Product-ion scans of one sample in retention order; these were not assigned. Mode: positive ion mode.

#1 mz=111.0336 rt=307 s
mz,intensity
88.0222,999
99.0119,559
109.0376,456
79.0195,391

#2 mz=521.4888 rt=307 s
mz,intensity
507.5020,999
395.4852,574
498.5174,505
95.0129,310
448.8273,307
375.3588,291
231.1708,267
296.3253,246
505.1314,222
281.0097,219
369.2578,219
321.9338,214
332.8837,198
443.8360,195
495.3854,192
508.0101,190
351.1362,182
230.9337,171
293.0270,166
498.9901,166
483.8356,155
425.3484,136
452.7891,136
466.3343,134
518.9667,131
350.9622,128
518.8370,96
368.2529,61
353.4340,56
495.4780,35

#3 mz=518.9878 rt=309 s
mz,intensity
507.4988,999
136.9236,417
223.8920,317
329.9930,291
395.4778,277
498.4934,271
511.1330,268
463.8304,260
208.8561,237
451.9746,234
510.5030,234
363.3694,231
464.0128,217
317.9325,205
507.9871,191
427.7604,188
344.8554,171
452.9422,171
480.1756,168
168.9737,151
433.9371,151
494.0085,137
499.0018,128
443.9888,126
510.4323,103
518.9955,86
137.0198,83
249.8346,51

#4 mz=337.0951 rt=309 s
mz,intensity
245.8650,999
295.9401,962
308.8992,851
318.1992,842
324.1390,823
277.9169,768
306.9084,740
295.1873,694
311.8762,694
335.2585,527
240.8690,463
302.9090,379
247.0083,324
335.3651,305
179.0639,203
273.0733,102

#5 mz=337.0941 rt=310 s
mz,intensity
230.9264,999
95.0873,984
279.1584,869
282.8608,823
272.8860,602
315.7044,602
279.0991,511
309.9071,488
169.0484,427
256.0015,282
318.8795,275
302.8974,229

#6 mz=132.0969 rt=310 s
mz,intensity
113.9624,999
86.1005,659

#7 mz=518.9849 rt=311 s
mz,intensity
507.4991,999
451.4958,226
509.9893,201
346.3911,163
351.9026,137
452.9978,136
416.4903,133
134.0871,132
517.1672,124
498.4747,121
508.0024,118
406.8443,116
480.4291,116
366.3069,107
511.1807,107
452.9282,105
504.9822,101
317.1717,99
168.9739,97
342.9130,94
392.8248,93
461.0174,93
268.9983,88
334.9287,87
431.9868,87
446.8024,84
477.3170,82
321.9276,80
504.3836,80
453.9556,76
498.9976,72
377.0931,68
498.3471,67
290.8001,65
497.8853,64
273.9253,50

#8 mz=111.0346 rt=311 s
mz,intensity
109.0370,999
87.0024,497
100.1234,99

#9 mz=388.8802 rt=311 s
mz,intensity
332.8550,999
350.8677,855
341.8790,792
334.8698,775
370.8859,775
335.1136,687
314.9530,679
352.8743,608
316.8556,568
361.8871,543
309.1370,536
335.8625,528
366.8719,520
296.8319,464
353.0410,392
347.0374,360
353.8632,328
369.8727,328
368.8890,304
368.9205,280
349.3658,256
310.9073,232
387.2694,232
350.9274,168

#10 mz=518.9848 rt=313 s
mz,intensity
507.5026,999
498.5005,681
321.9250,601
395.4852,567
516.5112,546
382.9372,474
433.9430,444
481.0510,436
396.9767,432
499.3109,419
471.8412,394
259.9408,381
411.9369,377
503.7521,377
454.5125,372
438.8355,364
474.8231,351
335.8524,339
372.3788,339
461.8138,330
330.9627,326
507.9966,305
413.9425,300
442.4760,284
501.4972,284
437.8504,233
446.8417,229
501.7933,207
448.8333,203
503.0713,203
331.8879,178
513.9645,114
499.2747,72
436.6945,51

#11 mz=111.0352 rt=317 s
mz,intensity
88.0219,999
97.0254,816
108.0155,251
79.0169,227
99.0113,196
100.0274,142
108.0783,70

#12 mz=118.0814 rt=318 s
mz,intensity
113.9615,999

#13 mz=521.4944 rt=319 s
mz,intensity
507.4939,999
498.4911,668
442.1143,528
447.8624,460
226.8836,370
304.8755,370
418.8229,370
477.3999,367
519.4952,341
305.3438,338
256.9618,331
369.8402,327
388.7999,320
516.8137,295
161.0579,291
446.3591,288
454.9955,270
267.9524,259
383.9052,259
413.9551,259
366.8783,255
451.4846,255
513.9343,248
411.6725,244
240.9726,223
166.0313,208
321.9236,208
517.5159,208
249.9345,194
350.8661,194
324.9280,158
395.9875,155
441.8369,155
357.9220,151
518.9931,140
498.5327,126

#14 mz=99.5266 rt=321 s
mz,intensity
88.0226,999
79.0155,962
80.9905,436

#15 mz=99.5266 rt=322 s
mz,intensity
97.0277,999
79.0163,525
88.0252,466

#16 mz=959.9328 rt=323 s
mz,intensity
800.6691,999
490.3186,948
741.1907,917
686.6322,834
740.3105,814
939.0775,814
622.7356,763
399.8527,680
944.5389,680
570.6991,659
810.9273,649
597.9625,628
243.0357,597
693.2057,597
861.6876,546
789.4074,505
913.6619,474
686.3258,391
871.6301,391
707.4465,371
898.9536,340
847.7785,309
567.7304,288
957.2192,216
681.6602,206
381.2231,185
685.0950,185
757.1090,185

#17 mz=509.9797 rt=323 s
mz,intensity
507.4948,999
498.9853,570
451.4854,480
346.3546,349
363.3756,298
472.3250,295
498.4962,267
508.0065,267
439.8134,249
498.6517,221
491.8695,211
369.8039,205
430.8641,200
267.1552,193
214.9908,190
157.9950,187
323.8338,175
480.4814,175
370.3879,172
418.7943,167
429.8629,159
472.8205,151
499.8250,136
442.8406,128
406.8166,123
508.1125,103
301.0668,54
456.7619,51
236.1768,49
423.3500,46

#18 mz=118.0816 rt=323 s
mz,intensity
118.0847,999
98.9991,198

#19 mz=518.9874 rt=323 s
mz,intensity
507.5032,999
498.4908,353
451.4871,242
516.5109,230
380.8543,215
186.9885,194
510.1130,194
395.4828,188
510.0041,186
489.3130,181
481.2942,179
196.9090,175
421.0519,173
414.3349,156
508.0044,140
484.9669,138
501.1106,135
403.3450,131
489.4802,129
517.0269,127
330.9577,113
517.3079,113
262.9745,106
392.8507,106
489.7959,94
350.9807,85
432.8039,77
454.8194,69
499.0025,67
497.9384,65
498.3434,58
473.8546,54
512.0848,54
320.2474,48
354.7551,46
147.1602,36

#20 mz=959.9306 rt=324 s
mz,intensity
615.8407,999
268.8304,918
563.2295,858
711.7551,817
861.6237,807
341.2211,757
863.1414,676
883.6246,676
607.3884,585
941.8591,525
628.7568,494
874.6348,484
710.0157,404
809.6857,343
786.9731,333
956.8490,232
438.1926,192
584.3103,182
647.8925,182
889.7811,182

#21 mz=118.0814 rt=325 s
mz,intensity
106.5390,999

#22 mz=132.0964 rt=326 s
mz,intensity
113.9649,999
86.0952,790
116.9680,162

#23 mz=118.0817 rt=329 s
mz,intensity
115.5027,999
89.0575,801

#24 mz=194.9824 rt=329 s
mz,intensity
176.9769,999
172.9655,647
186.9685,493
173.1383,487
137.0932,211
167.0618,90

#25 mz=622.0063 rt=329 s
mz,intensity
418.4797,999
540.0114,814
442.0074,773
447.3532,737
379.8794,666
368.8618,642
492.8325,642
566.7440,630
438.3538,624
584.7938,612
89.0573,607
353.8172,589
527.2864,583
415.9550,577
442.3654,565
389.8452,529
481.4960,523
562.7896,523
352.9506,517
558.2829,476
228.9069,470
503.0352,470
310.9167,458
458.8336,458
506.2776,458
336.9468,422
247.9333,416
408.9923,416
460.3219,410
556.3611,410
373.9613,398
395.9459,398
517.9924,392
582.7814,375
246.9184,357
446.8639,357

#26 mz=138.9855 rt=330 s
mz,intensity
102.9704,999
120.9848,548
84.9716,257
84.9570,244

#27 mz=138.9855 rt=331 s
mz,intensity
102.9694,999
120.9793,488
103.9684,170
131.1489,42

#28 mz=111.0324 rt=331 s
mz,intensity
97.0315,999
100.0352,454
92.9831,362
74.9244,202
92.9442,198

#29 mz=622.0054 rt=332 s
mz,intensity
540.0162,999
506.8036,816
449.4485,596
413.9908,549
600.8773,535
305.8312,511
448.8628,511
486.2605,483
584.4647,483
390.3518,464
447.3529,455
556.2717,455
476.3110,436
562.7967,427
483.1501,422
274.9239,413
205.0413,408
468.3298,408
331.9490,399
584.3378,399
438.8475,385
243.9423,375
439.8356,375
428.8634,370
289.9421,356
447.8128,347
558.2937,342
582.2542,342
307.9562,338
619.4437,338
566.3661,333
186.9602,319
405.3521,314
537.0254,305
270.9191,300
448.0359,286

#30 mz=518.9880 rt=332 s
mz,intensity
498.4837,999
507.5062,769
516.5038,486
370.8230,313
385.8199,277
190.0402,262
323.1615,250
498.6030,245
433.9454,233
350.8487,224
389.3104,224
245.9370,221
247.9283,215
218.9440,212
308.9065,179
480.1892,164
503.1136,149
446.8174,137
508.5065,128
501.1464,95
515.3204,86
442.8824,69
223.7785,54

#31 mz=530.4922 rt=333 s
mz,intensity
507.5005,999
509.4998,369
483.7721,360
498.5080,360
237.0423,328
272.9297,325
414.3171,302
528.5092,283
493.2914,270
511.0876,261
469.4358,251
438.7721,245
439.8421,223
366.8683,213
395.4785,204
510.9670,204
277.1331,194
335.8155,178
194.9283,175
441.8416,175
502.8350,153
444.8350,108
358.9347,105
339.9359,89
434.7676,83
189.7821,57
472.7931,38

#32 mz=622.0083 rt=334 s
mz,intensity
540.0024,999
393.9681,563
537.2178,483
477.9986,463
553.5206,423
408.1999,419
538.7273,411
313.2079,407
229.9377,403
539.4072,392
414.9759,376
436.8367,368
574.7578,363
544.4348,359
438.3520,351
489.3425,351
573.9136,351
409.8690,335
449.3835,328
609.7993,312
434.8209,300
571.9613,300
390.8859,292
415.9607,284
558.0039,284
601.4713,276
461.7379,272
322.3422,268
460.3166,260
561.8023,256
248.9779,236
413.9736,236
356.3050,228
278.8917,204
582.4733,204
331.9478,196

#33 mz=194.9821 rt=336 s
mz,intensity
184.9548,999
176.9803,953
153.0791,770
135.0404,312
135.8463,312
158.9936,165

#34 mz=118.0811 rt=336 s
mz,intensity
100.0221,999
82.0117,704

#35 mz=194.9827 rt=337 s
mz,intensity
158.9677,999
176.9805,520
137.0776,502
139.0807,473
177.0066,449
123.9485,213

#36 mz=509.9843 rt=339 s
mz,intensity
507.4935,999
498.5030,595
443.5428,317
451.5091,312
321.9369,256
359.8597,238
500.4976,225
247.9285,222
395.2449,204
404.4933,200
507.8037,186
466.8142,175
480.4775,173
389.0562,162
266.9600,155
508.0022,153
173.9907,141
429.9704,132
473.9345,132
451.9790,130
413.0016,128
161.0321,126
418.8715,121
272.9401,119
448.1207,115
471.7856,92
319.8511,88
351.0797,79
305.3413,56
508.2732,43
112.1506,40

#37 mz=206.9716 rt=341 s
mz,intensity
188.9722,999
116.0014,267

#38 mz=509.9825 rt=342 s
mz,intensity
507.4995,999
461.9542,394
223.0859,360
498.4978,353
451.4633,342
259.0145,311
468.8009,308
454.9373,273
472.8868,239
332.9419,235
361.8280,221
450.8333,221
323.8889,204
245.0926,197
454.7825,197
494.8630,197
453.9639,194
259.9285,187
342.9280,183
252.9588,176
452.9372,169
330.9661,100
318.8741,76
452.0596,76
180.1025,62
218.7734,62
440.8007,41

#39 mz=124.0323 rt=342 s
mz,intensity
91.0269,999
103.0490,188

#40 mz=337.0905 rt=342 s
mz,intensity
204.0160,999
260.9218,675
317.9861,631
334.8536,578
334.9153,482
327.3724,359
330.1332,149
328.1342,105

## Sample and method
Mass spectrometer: maXis
Study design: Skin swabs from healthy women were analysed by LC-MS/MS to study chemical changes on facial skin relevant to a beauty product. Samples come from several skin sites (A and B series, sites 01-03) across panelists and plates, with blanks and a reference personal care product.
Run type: blank
Method: C18 reverse phase, ESI positive, maXis
Dataset: Shiseido skin samples
